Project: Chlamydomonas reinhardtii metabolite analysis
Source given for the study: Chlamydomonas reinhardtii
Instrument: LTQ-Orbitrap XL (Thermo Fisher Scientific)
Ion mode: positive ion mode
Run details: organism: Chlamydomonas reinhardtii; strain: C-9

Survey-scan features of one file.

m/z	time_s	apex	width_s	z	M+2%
523.1299	800	8.9e4	15	-	-
164.3050	800	8.6e4	12	-	-
425.1435	800	8.0e4	14	-	-
940.9446	800	7.4e4	17	2	-
497.1742	800	7.1e4	14	-	-
380.0417	800	7.1e4	27	-	-
1080.2175	800	6.5e4	20	1	-
595.1514	800	6.3e4	14	-	-
284.1604	800	6.3e4	18	-	-
784.1914	800	6.2e4	12	-	-
621.1067	800	5.4e4	15	-	-
878.3762	800	5.2e4	28	-	-
1893.1064	800	4.9e4	23	-	-
643.0884	800	4.7e4	17	-	-
633.2004	800	4.5e4	28	-	-
345.0768	800	4.5e4	20	-	-
479.0725	800	4.4e4	9	-	-
1717.8010	800	3.9e4	10	-	-
608.2692	800	3.8e4	20	-	-
322.1064	800	3.6e4	22	-	-
239.9354	800	3.5e4	35	-	-
186.9562	800	3.2e4	32	-	-
535.6034	800	3.2e4	13	-	-
770.1552	802	1.9e5	17	1	-
233.1132	802	1.5e5	14	-	-
607.0708	802	1.2e5	17	-	-
186.0736	802	1.0e5	17	-	-
311.1325	802	9.0e4	12	-	-
513.2015	802	8.1e4	15	-	-
315.9877	802	6.0e4	20	1	-
671.2036	802	4.9e4	9	-	-
293.0632	802	4.6e4	14	-	-
868.1316	802	4.5e4	14	-	-
234.9566	802	4.4e4	53	-	-
158.9639	802	4.3e4	26	-	-
591.2093	802	4.2e4	31	-	-
163.6048	802	3.6e4	17	-	-
235.1700	802	3.4e4	66	-	-
173.0784	802	3.4e4	55	-	-
871.3978	802	3.3e4	26	-	-
361.2080	802	3.2e4	48	-	-
891.4396	802	3.1e4	47	-	-
251.0696	805	1.5e5	17	-	-
182.9851	805	1.5e5	50	-	-
531.0757	805	1.4e5	14	-	-
860.4061	805	6.7e4	130	-	-
810.3879	805	6.1e4	30	2	-
193.9300	805	4.8e4	59	-	-
1868.3678	805	3.8e4	15	-	-
933.9419	805	2.9e4	14	-	-
1110.6659	807	7.8e4	105	1	-
443.9861	807	7.4e4	28	-	-
629.0528	807	7.0e4	17	-	-
164.0493	807	5.3e4	20	-	-
982.9151	807	4.6e4	12	-	-
895.4138	807	4.3e4	38	2	-
879.4488	807	2.9e4	12	-	-
232.1292	809	1.7e5	21	-	-
165.0988	809	8.9e4	12	-	-
332.9667	809	5.9e4	31	-	-
291.0216	809	5.6e4	34	-	-
170.0246	809	4.5e4	10	-	-
303.1662	809	4.5e4	13	-	-
454.0485	809	3.8e4	10	-	-
159.0252	812	1.7e5	18	-	-
200.0441	812	1.5e5	14	-	-
264.1012	812	6.2e4	16	-	-
187.5003	812	5.7e4	16	-	-
570.0368	812	4.9e4	18	-	-
265.0230	812	3.9e4	21	-	-
203.0526	815	1.5e5	16	-	-
225.0345	815	1.1e5	18	-	-
383.1158	815	1.0e5	11	-	-
378.0805	815	7.3e4	18	-	-
192.0553	815	5.7e4	14	-	-
208.0303	815	4.9e4	11	-	-
534.9349	815	4.0e4	14	-	-
312.1301	815	3.3e4	18	-	-
420.9882	815	3.3e4	13	-	-
179.5141	815	3.1e4	16	-	-
279.0475	815	3.0e4	16	-	-
525.0565	815	3.0e4	14	-	-
1231.8039	815	2.9e4	21	1	-
367.9912	818	1.5e5	25	1	-
365.2910	818	1.5e5	18	1	-
870.3945	818	7.5e4	98	-	-
395.0325	818	6.8e4	18	-	-
362.0859	818	6.4e4	11	-	-
354.0117	818	4.4e4	70	-	-
347.0128	818	4.2e4	35	-	-
1123.7187	818	3.9e4	59	1	-
442.9702	818	3.8e4	18	-	-
347.1923	818	3.7e4	32	-	-
153.0998	818	3.5e4	18	-	-
173.0557	818	3.4e4	11	-	-
293.0218	818	3.3e4	14	-	-
312.9460	820	8.3e4	31	-	-
173.0209	820	7.3e4	23	-	-
258.1447	820	4.6e4	26	-	-
1123.6268	820	4.4e4	60	-	-
